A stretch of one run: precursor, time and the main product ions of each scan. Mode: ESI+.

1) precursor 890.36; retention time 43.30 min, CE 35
704.6738		21,
753.8151		21,
757.6135		21,
775.6018		19,
786.6381		20,
805.5345		28,
807.7812		27,
809.6865		19,
816.1686		43,
825.7496		50,
833.9948		17,
835.6423		30,
838.2178		22,
849.1282		50,
852.4018		29,
853.1688		19,
853.9871		49,
855.6974		22,
856.8822		51,
859.1426		30,
859.9807		33,
861.8466		17,
862.7570		24,
863.8334		100,
864.5707		62,
871.4312		23,
872.3409		19,
875.7601		47

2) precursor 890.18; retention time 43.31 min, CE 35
635.3741		41,
704.7234		37,
730.2949		50,
763.3842		36,
779.4175		27,
812.0483		58,
825.5440		40,
829.9691		55,
836.1334		46,
843.5050		46,
846.6266		31,
848.7592		83,
849.6717		83,
852.9691		38,
853.6781		100,
854.3510		51,
856.5731		29,
857.3425		72,
859.5369		78,
860.3445		27,
861.5534		45,
863.9954		79,
864.6404		39,
867.1346		34,
868.8824		25,
871.8863		38,
874.6436		53,
876.1691		84

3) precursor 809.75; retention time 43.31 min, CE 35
516.8940		10,
559.5004		15,
606.2624		19,
609.9660		9,
701.5613		8,
704.8266		36,
708.0093		8,
730.4052		42,
734.7541		7,
747.6736		9,
753.8166		36,
754.4706		8,
755.5220		8,
756.9961		25,
757.9370		14,
760.7990		8,
772.0547		11,
773.0350		9,
774.1550		8,
775.6407		31,
776.2776		13,
778.1880		100,
779.9317		9,
786.3306		63,
786.9485		26,
787.7224		7,
789.0421		7,
792.1664		7

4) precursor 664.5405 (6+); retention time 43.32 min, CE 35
461.0008		33,
496.5280		9,
579.6968		16,
583.0297		7,
599.3407		54,
613.5842		100,
614.9326		6,
633.0510		9,
650.7964		33,
676.5114		14,
680.5347		8,
687.3549		40,
717.1966		13,
724.1497		56,
748.9928		81,
762.2690		6,
766.7828		70,
867.1643		19,
916.0991		31,
916.7510		16,
920.5316		38,
921.5419		13,
965.3057		39,
966.0971		6,
998.3832		11,
1021.8920		12,
1990.7415		24,
1993.7411		44

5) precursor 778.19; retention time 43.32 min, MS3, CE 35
488.7511		7,
548.0142		55,
554.0852		13,
572.1597		12,
673.5820		36,
711.8557		35,
719.3022		83,
754.3418		35,
757.0383		100,
757.7332		38,
759.0770		12

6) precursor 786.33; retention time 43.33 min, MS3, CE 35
314.3295		5,
370.3889		11,
724.5724		20,
731.8732		100,
763.4567		55

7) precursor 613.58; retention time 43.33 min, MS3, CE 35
426.0818		7,
432.1344		2,
555.2471		7,
574.0335		10,
579.7239		9,
583.0662		10,
594.1614		6,
599.3505		100,
600.3947		4

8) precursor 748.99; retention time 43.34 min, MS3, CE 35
394.3887		3,
416.3761		9,
519.3435		3,
595.5197		3,
644.2054		30,
647.1400		16,
650.9346		46,
653.7794		3,
664.3691		4,
680.5175		16,
687.1746		100,
687.8560		5,
690.4460		20,
716.7172		59,
720.3130		4,
721.1833		4,
724.0151		73,
724.6491		27,
728.4606		2

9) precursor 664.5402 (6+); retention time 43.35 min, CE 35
338.8457		6,
460.9742		41,
496.3238		12,
579.3882		10,
582.9136		5,
599.3618		59,
613.6027		100,
633.0306		6,
650.6769		23,
676.4876		12,
687.4012		41,
717.1524		28,
724.1523		40,
749.0023		91,
766.7784		67,
777.6202		8,
815.0506		8,
867.1389		20,
916.2963		53,
920.6228		46,
921.5903		15,
965.2822		60,
998.2146		11,
1021.8919		15,
1022.5279		8,
1976.7279		10,
1979.3157		6,
1985.5475		5

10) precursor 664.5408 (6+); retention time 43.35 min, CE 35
338.8960		11,
460.8419		18,
496.3279		11,
573.9304		14,
579.4652		10,
599.2608		49,
613.4918		100,
632.8676		10,
650.6961		32,
676.4523		16,
687.2628		30,
717.0044		15,
724.1444		30,
744.7081		10,
748.8832		79,
766.6441		52,
867.0316		17,
916.2000		58,
920.5095		54,
921.6074		16,
965.2339		69,
998.1808		19,
1022.1230		11,
1912.4236		27,
1928.7767		13,
1964.6256		20,
1968.3248		8,
1979.8230		7

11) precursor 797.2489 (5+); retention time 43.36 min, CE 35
461.0200		9,
496.5710		7,
620.8072		4,
650.5804		8,
676.5183		5,
680.4333		3,
687.4821		8,
717.2599		9,
724.1191		23,
748.9084		64,
749.8671		3,
750.6245		3,
766.6859		100,
767.6857		4,
867.2791		11,
909.1199		3,
916.2868		33,
920.4716		36,
921.5239		13,
945.6728		4,
965.3476		28,
991.5469		7,
992.6860		3,
998.3126		30,
1022.0115		64,
1090.7233		5,
1967.8909		5,
1984.7064		8

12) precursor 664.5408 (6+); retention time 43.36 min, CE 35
460.8525		30,
461.4905		10,
496.4231		9,
520.8732		7,
579.5521		19,
599.3903		68,
613.6162		98,
620.9196		8,
633.1882		10,
650.7054		27,
676.4645		13,
677.6760		6,
687.3630		26,
717.2019		18,
724.2401		41,
749.0213		100,
766.7859		58,
867.2944		17,
916.3725		36,
920.5454		41,
921.5453		14,
965.3860		52,
998.3902		16,
1021.8343		11,
1980.6057		9,
1989.5979		66,
1992.9325		28,
1998.2874		17

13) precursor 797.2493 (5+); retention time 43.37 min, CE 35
460.7982		10,
496.4079		4,
620.7392		4,
650.5741		12,
676.4396		5,
687.2877		13,
717.0919		11,
724.1117		30,
748.8274		66,
766.5663		100,
867.1324		8,
909.2057		4,
916.1166		16,
920.4771		33,
921.5201		6,
965.1763		34,
991.6924		10,
998.1092		26,
1021.8452		60,
1090.6360		5,
1091.5103		3,
1103.1919		4,
1932.4885		5,
1946.7128		9,
1948.5985		7,
1956.8801		4,
1988.7374		12,
1998.0206		14

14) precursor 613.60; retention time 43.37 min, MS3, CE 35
520.7819		3,
549.9058		4,
573.9035		5,
579.4578		19,
599.3457		100,
600.4879		8

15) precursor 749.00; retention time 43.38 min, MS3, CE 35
267.3072		3,
295.3563		10,
407.1894		3,
487.4404		8,
532.1988		4,
555.9319		4,
586.5593		9,
615.5420		5,
620.9717		16,
623.9168		10,
650.5377		100,
660.2441		11,
664.3564		2,
673.5093		3,
680.4430		8,
687.2390		100,
690.5668		15,
702.8286		9,
717.1773		82,
718.1192		15,
721.2227		18,
724.0875		97,
724.7777		3,
733.5684		2,
740.6920		5

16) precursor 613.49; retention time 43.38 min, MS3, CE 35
340.4768		5,
349.3391		3,
382.6605		3,
394.2208		2,
408.8773		15,
451.4570		9,
500.3071		6,
519.2987		6,
520.7135		39,
534.9782		25,
550.0706		62,
551.2092		4,
573.6843		17,
579.3460		100,
582.6900		29,
583.4071		22,
584.2292		4,
599.2966		100,
600.6257		38,
602.1257		5

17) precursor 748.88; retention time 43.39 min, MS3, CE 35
294.9133		6,
330.3069		6,
393.8922		5,
583.1853		23,
614.8027		5,
650.6948		38,
659.3143		14,
675.5701		16,
687.2906		100,
689.9955		3,
712.5629		16,
717.7556		3,
719.9724		35,
724.1174		45,
725.7296		7,
733.2562		15

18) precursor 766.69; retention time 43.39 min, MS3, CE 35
295.1339		3,
355.1530		3,
580.5986		4,
611.3027		2,
650.9135		3,
671.5421		2,
687.4347		17,
688.0582		4,
694.7380		2,
704.4036		6,
705.6599		5,
715.9661		3,
717.0198		20,
724.2390		22,
725.3552		3,
726.1469		2,
738.3823		6,
742.1295		3,
744.5732		2,
748.9254		100

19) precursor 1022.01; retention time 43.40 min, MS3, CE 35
364.4326		14,
491.2927		14,
638.2455		30,
794.7911		24,
832.1113		37,
840.0355		26,
890.8910		20,
897.8602		23,
902.9935		27,
906.7253		16,
909.7755		19,
911.4441		17,
916.4242		15,
922.3831		27,
937.9988		24,
946.4099		23,
953.5575		42,
970.1003		76,
972.9248		18,
978.3838		18,
979.7131		22,
989.1277		24,
998.3529		15,
1001.6019		44,
1004.4022		50,
1007.5643		28,
1010.0034		100,
1011.0042		33

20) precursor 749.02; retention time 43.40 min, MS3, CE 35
282.1695		3,
295.0054		3,
423.2579		5,
519.3061		4,
530.8323		2,
583.5098		9,
638.5586		6,
650.6477		20,
658.4045		7,
663.2077		4,
671.1403		6,
680.5269		5,
683.2090		14,
687.7133		34,
694.8303		10,
704.2709		10,
712.8070		21,
714.0081		13,
717.0820		32,
720.2658		10,
724.0864		100,
728.1574		8,
737.5145		11,
740.1476		7

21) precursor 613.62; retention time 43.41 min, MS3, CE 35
267.4122		2,
501.3609		3,
526.7218		3,
573.9238		18,
579.4223		26,
582.7609		2,
599.5643		100,
600.5019		5,
606.9432		5

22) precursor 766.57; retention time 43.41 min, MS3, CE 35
326.2627		3,
435.3826		3,
564.8890		3,
614.6729		6,
644.4744		4,
650.4756		7,
651.2028		4,
668.4722		4,
679.0354		4,
687.6000		7,
698.3665		4,
705.7620		15,
713.9057		8,
716.9852		48,
719.6061		8,
724.0823		64,
725.6902		4,
737.5097		11,
742.3569		14,
744.8873		14,
748.9172		100,
749.7805		12,
750.4211		4,
751.3695		6,
753.4843		12,
754.7977		2,
758.1082		4,
764.9354		3

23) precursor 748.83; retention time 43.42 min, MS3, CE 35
503.7892		11,
550.3159		7,
559.0712		9,
593.3420		6,
620.6320		19,
628.6910		3,
646.5760		6,
650.6795		33,
651.3777		13,
686.8574		79,
687.4778		100,
701.4457		19,
712.8461		26,
714.2140		37,
717.1900		98,
720.7398		20,
724.0413		66,
724.9048		3,
740.0843		34

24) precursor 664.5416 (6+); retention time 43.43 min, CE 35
461.0635		28,
496.5869		9,
573.9275		9,
579.5433		20,
599.4203		54,
613.7291		100,
650.3257		8,
650.9518		19,
676.4285		12,
680.4070		7,
687.4642		47,
717.1357		23,
724.2189		55,
748.9968		91,
766.7309		76,
867.2498		17,
916.3477		41,
920.5678		42,
921.5440		20,
965.4200		67,
998.4028		14,
1021.9538		10,
1897.9915		7,
1932.0549		17,
1965.5082		8,
1989.9130		14,
1992.6478		21,
1998.4042		15

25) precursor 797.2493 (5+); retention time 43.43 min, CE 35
460.7769		5,
496.4469		3,
650.4503		4,
676.4857		7,
687.5602		9,
717.1857		11,
724.1817		17,
748.9958		49,
766.7326		100,
867.1436		6,
909.2261		3,
916.3184		23,
920.5256		36,
921.6025		10,
945.8374		5,
965.3060		37,
991.5525		7,
992.5181		3,
998.2915		26,
1021.9526		48,
1090.4113		3,
1948.6642		3,
1962.9304		13,
1973.3264		5,
1978.4391		3,
1984.5159		10,
1994.3634		6,
1997.4965		3

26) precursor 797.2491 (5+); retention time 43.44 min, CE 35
460.8854		7,
650.6627		8,
676.5829		7,
687.4059		8,
717.0321		10,
724.0472		23,
748.8605		72,
766.6465		100,
767.7595		4,
867.0475		8,
909.3384		3,
916.0818		19,
920.5215		46,
921.5429		9,
965.1584		35,
991.6519		8,
992.5278		4,
998.2571		39,
1021.8970		52,
1090.6050		3,
1956.7375		4,
1965.9391		3,
1971.4396		8,
1973.5092		3,
1978.7267		4,
1983.8386		7,
1994.6442		4,
1995.6935		3

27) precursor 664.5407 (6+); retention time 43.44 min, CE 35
460.7955		18,
461.4521		9,
496.5056		13,
579.5143		22,
583.2847		6,
599.4152		51,
613.6744		100,
650.7137		29,
676.4713		9,
687.4143		22,
717.2041		17,
724.2308		42,
749.0427		92,
766.6667		43,
767.3342		13,
867.1086		13,
916.2886		31,
917.0427		8,
920.5257		39,
921.5286		15,
965.2907		53,
966.0580		6,
998.1476		5,
998.8823		6,
1022.0361		7,
1022.6646		5,
1858.4843		5,
1905.9851		12

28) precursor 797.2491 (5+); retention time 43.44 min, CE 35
461.0842		8,
496.3926		4,
650.8911		7,
658.6251		2,
676.5334		3,
687.6452		7,
717.2169		11,
724.2007		26,
748.9637		71,
766.7554		100,
815.5059		3,
823.6826		3,
867.2122		12,
909.0955		3,
916.2048		21,
920.5367		34,
921.6035		11,
945.9044		5,
965.3268		30,
991.6441		5,
992.6794		4,
998.3472		33,
1022.0263		52,
1022.8196		2,
1090.5205		3,
1945.7629		5,
1959.3126		4,
1993.6757		3

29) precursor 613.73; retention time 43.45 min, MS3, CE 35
487.9894		4,
517.7206		7,
520.6832		5,
574.0742		18,
583.8519		3,
599.3214		100,
600.5345		10

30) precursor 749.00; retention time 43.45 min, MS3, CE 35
339.2682		3,
559.1695		5,
620.4441		3,
630.3681		3,
633.8206		4,
650.6540		78,
680.3064		17,
687.3163		80,
688.1202		4,
689.5140		3,
690.1455		4,
696.6077		9,
707.3138		2,
717.2805		40,
720.8983		9,
724.1735		100,
725.6232		4,
727.7220		18,
735.1950		6

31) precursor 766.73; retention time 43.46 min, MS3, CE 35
454.3754		3,
478.4740		2,
591.6210		6,
650.6430		6,
658.8911		4,
680.2043		14,
685.6185		5,
687.5798		9,
688.6403		3,
693.4992		6,
695.8851		6,
698.2482		3,
701.3315		7,
710.3873		5,
712.9644		3,
716.9765		15,
723.1451		5,
724.2122		59,
734.0286		3,
738.5931		15,
739.2111		3,
741.3782		8,
742.3969		9,
748.9922		100,
753.8185		14,
755.0922		8

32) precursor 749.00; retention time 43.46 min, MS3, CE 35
550.5483		3,
559.0462		4,
624.0513		6,
632.3194		6,
633.3304		2,
650.6769		79,
652.6413		10,
666.2545		6,
675.3763		20,
680.3707		8,
683.0243		7,
687.3845		83,
692.4645		5,
696.7227		7,
701.8705		7,
711.8743		12,
713.0668		4,
717.2204		95,
720.5464		13,
722.8793		4,
724.0601		100,
725.1081		5,
725.7518		10,
731.4495		7,
740.2666		21

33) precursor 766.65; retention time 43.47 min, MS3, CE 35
497.5370		3,
500.7940		7,
566.0826		5,
619.2602		3,
638.8214		4,
646.9886		9,
650.4874		7,
659.1962		8,
668.7139		6,
680.6336		19,
687.1889		6,
687.8300		5,
688.7675		10,
704.7470		13,
710.0961		7,
717.2142		8,
724.1147		37,
730.4203		8,
733.9144		14,
736.8988		12,
738.6917		8,
742.6494		4,
746.5731		5,
748.7698		100,
749.5353		11,
753.8248		8,
755.9174		6,
757.7001		4

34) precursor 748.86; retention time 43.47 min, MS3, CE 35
595.7117		8,
620.8955		15,
624.3602		8,
640.2966		6,
650.4530		47,
654.1187		4,
679.0782		20,
680.0842		22,
687.2482		100,
688.6069		16,
701.5042		23,
702.1396		14,
712.8828		4,
714.9120		6,
716.9019		40,
718.0483		11,
720.3578		3,
721.3945		16,
723.2569		6,
724.2205		95,
726.0236		3

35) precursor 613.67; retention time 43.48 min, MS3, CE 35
232.3284		3,
550.2804		5,
570.5797		11,
573.8239		4,
579.8371		20,
583.8338		7,
599.5495		100,
600.6155		10

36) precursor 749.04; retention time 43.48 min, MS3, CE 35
365.4374		3,
461.4751		3,
484.3959		3,
519.5120		5,
522.5458		2,
589.2064		5,
650.7206		10,
654.0756		5,
657.1856		6,
663.5484		5,
675.5323		3,
680.6251		12,
687.5416		78,
688.4214		7,
702.0295		5,
706.5536		4,
713.0709		9,
717.3279		60,
724.4107		100,
725.0601		3,
725.7666		10,
727.5377		14,
737.6530		13,
740.2332		12

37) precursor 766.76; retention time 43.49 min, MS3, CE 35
565.7819		4,
567.3892		4,
620.6329		5,
650.4484		7,
665.1660		5,
668.4613		12,
680.4909		16,
681.3776		6,
683.6396		7,
687.3862		29,
709.9798		10,
715.9611		4,
717.2431		22,
720.0446		7,
721.9188		8,
724.1818		81,
725.9037		4,
728.1409		6,
732.1647		6,
735.1852		7,
737.6334		6,
738.8448		14,
744.8191		6,
748.9576		100,
749.9257		4,
751.0650		4,
752.1566		5,
754.1625		13

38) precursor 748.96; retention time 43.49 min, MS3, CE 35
295.5539		3,
351.4919		3,
550.3214		11,
566.6390		2,
645.8299		3,
650.8887		35,
680.3383		7,
687.3843		100,
689.5324		4,
690.5889		3,
691.3756		8,
712.4563		17,
717.1246		39,
720.6998		24,
723.9661		75,
724.6348		20,
737.7785		2,
739.7993		14

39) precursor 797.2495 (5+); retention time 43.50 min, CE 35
460.9528		7,
496.4077		4,
650.7015		10,
676.3882		4,
687.4738		7,
701.8801		3,
717.2192		10,
724.1721		24,
748.9197		70,
766.7672		100,
777.4858		3,
867.1395		10,
916.2634		23,
920.5268		38,
921.5130		9,
945.9456		4,
965.2568		32,
991.4743		6,
992.6230		4,
998.2932		40,
1021.9608		45,
1090.7230		3,
1103.2206		2,
1947.1581		3,
1960.4523		29,
1968.0657		4,
1984.5673		15,
1993.7440		2

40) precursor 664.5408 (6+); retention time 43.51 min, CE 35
460.8094		20,
461.4832		8,
496.4355		7,
579.5654		12,
582.9532		8,
599.2965		28,
613.5280		100,
646.6987		6,
650.7192		22,
676.4963		12,
687.4417		19,
717.2458		25,
724.0743		36,
748.9590		67,
766.6201		53,
867.0664		18,
916.3441		35,
920.5170		41,
921.5671		10,
959.5135		7,
965.1070		35,
965.7446		11,
998.5309		10,
1021.9602		11,
1897.5448		8,
1984.2957		12,
1988.0619		7,
1988.9426		44

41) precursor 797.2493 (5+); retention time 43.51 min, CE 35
460.9724		7,
496.3638		6,
650.5933		4,
676.3668		5,
687.3344		8,
717.0901		13,
724.0950		19,
748.8406		47,
766.6498		100,
767.4178		3,
867.0861		12,
916.1430		23,
920.5350		34,
921.6763		6,
965.1393		30,
991.6064		7,
998.1985		25,
1021.8218		45,
1090.5913		4,
1919.8860		3,
1937.3868		4,
1949.6500		3,
1954.6534		3,
1982.6500		5,
1985.1659		7,
1986.8674		4,
1993.7413		4,
1999.6351		3

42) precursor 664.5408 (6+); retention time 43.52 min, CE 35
460.9926		37,
496.3491		12,
550.2020		8,
579.6334		20,
583.3504		8,
599.3564		54,
613.5759		92,
650.6559		28,
676.4755		13,
680.5289		8,
687.3747		30,
688.0239		7,
717.3632		21,
724.3318		53,
749.0015		100,
766.8452		80,
867.2213		16,
916.2654		41,
920.5394		44,
921.5447		16,
965.3853		56,
998.3476		18,
1022.2483		8,
1934.3606		9,
1947.4808		11,
1959.1388		8,
1970.6941		9,
1995.7208		7

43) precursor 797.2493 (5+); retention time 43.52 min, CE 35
460.9879		7,
496.4813		6,
620.9311		3,
650.7461		8,
676.5938		4,
680.6034		3,
687.4175		7,
717.1414		10,
724.2742		22,
748.9615		65,
766.7774		100,
867.1909		12,
909.1843		4,
916.2305		19,
920.5602		36,
921.6738		13,
946.1119		5,
965.3248		35,
991.6223		8,
998.4199		35,
1021.9940		64,
1090.6765		3,
1103.2950		3,
1967.4612		3,
1970.7887		6,
1984.1022		4,
1985.6759		3,
1994.5519		16

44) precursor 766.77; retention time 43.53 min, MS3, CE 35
489.0978		2,
557.8928		4,
573.4586		2,
604.8229		2,
677.2947		5,
687.3665		19,
689.8783		6,
696.8697		3,
700.7165		7,
709.0782		7,
717.1552		25,
718.0914		6,
724.1398		48,
726.0357		6,
727.9588		6,
732.1584		3,
734.5568		6,
738.5074		9,
739.1379		4,
741.8163		18,
748.9100		100,
749.7700		4,
751.2582		3,
752.6209		2,
757.8056		10

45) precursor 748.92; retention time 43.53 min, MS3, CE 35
244.0846		9,
267.2998		4,
501.8333		3,
634.6360		5,
650.5169		47,
651.9664		2,
653.0346		5,
663.3671		10,
680.4841		40,
687.3704		100,
688.3693		3,
691.7844		14,
701.5474		13,
702.6844		4,
706.4758		13,
714.5826		3,
717.1387		79,
719.8184		26,
720.8342		14,
724.0359		83,
724.6873		5,
737.7302		28

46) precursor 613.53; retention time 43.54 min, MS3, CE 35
520.5410		4,
521.7280		3,
555.5507		3,
570.5530		4,
573.8833		14,
575.8174		11,
579.4658		44,
599.3415		100,
600.3224		8,
602.1779		5

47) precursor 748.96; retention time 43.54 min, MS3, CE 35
254.4610		4,
340.1394		2,
520.1830		2,
540.6967		6,
549.4814		3,
560.0804		2,
583.6475		3,
614.9171		3,
650.6270		34,
664.8899		17,
671.3321		10,
680.4869		20,
687.2849		100,
689.2998		5,
696.2988		13,
701.8624		18,
713.8087		23,
717.2797		27,
720.5273		31,
724.2157		78,
736.1859		17,
737.7938		29

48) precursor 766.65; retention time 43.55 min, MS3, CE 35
306.0138		3,
393.9779		3,
488.6758		5,
528.0674		2,
574.3775		8,
621.5884		6,
633.4514		5,
648.5494		4,
656.4971		4,
658.1808		3,
677.6463		2,
680.3544		6,
682.6786		5,
687.5273		17,
693.0146		10,
706.3796		4,
714.6171		2,
717.1274		15,
719.4593		8,
724.0047		37,
728.6983		4,
732.8132		4,
737.9599		6,
738.7855		3,
742.4459		2,
748.8207		100,
749.6669		7,
758.4115		7

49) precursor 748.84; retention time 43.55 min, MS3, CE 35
268.0893		2,
355.4367		2,
563.3084		3,
641.7504		8,
650.5295		100,
651.7413		7,
675.3187		3,
680.1869		11,
687.5511		26,
708.5499		6,
717.1581		61,
720.8434		38,
722.3021		3,
724.1724		60,
725.4917		4,
727.9191		3,
737.8039		17

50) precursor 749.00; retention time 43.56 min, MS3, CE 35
394.1366		5,
476.5046		2,
519.3927		4,
536.5336		3,
560.5576		3,
583.5693		6,
646.1371		5,
650.5472		32,
651.6666		2,
663.6335		12,
680.5449		9,
681.5793		2,
687.2910		82,
692.7123		17,
695.9765		5,
701.4968		13,
708.5152		8,
709.8400		6,
712.4484		14,
717.2171		63,
721.0032		26,
724.2106		100,
736.1425		12,
740.4373		25

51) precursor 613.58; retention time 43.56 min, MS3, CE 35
520.6800		5,
550.2207		20,
555.1476		6,
570.5934		6,
573.7487		15,
579.4199		19,
583.5225		8,
593.7964		8,
599.4550		100,
600.4150		8

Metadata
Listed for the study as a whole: food metagenome, blank sample
MS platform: LTQ-FT (Thermo Fisher Scientific)
Sample: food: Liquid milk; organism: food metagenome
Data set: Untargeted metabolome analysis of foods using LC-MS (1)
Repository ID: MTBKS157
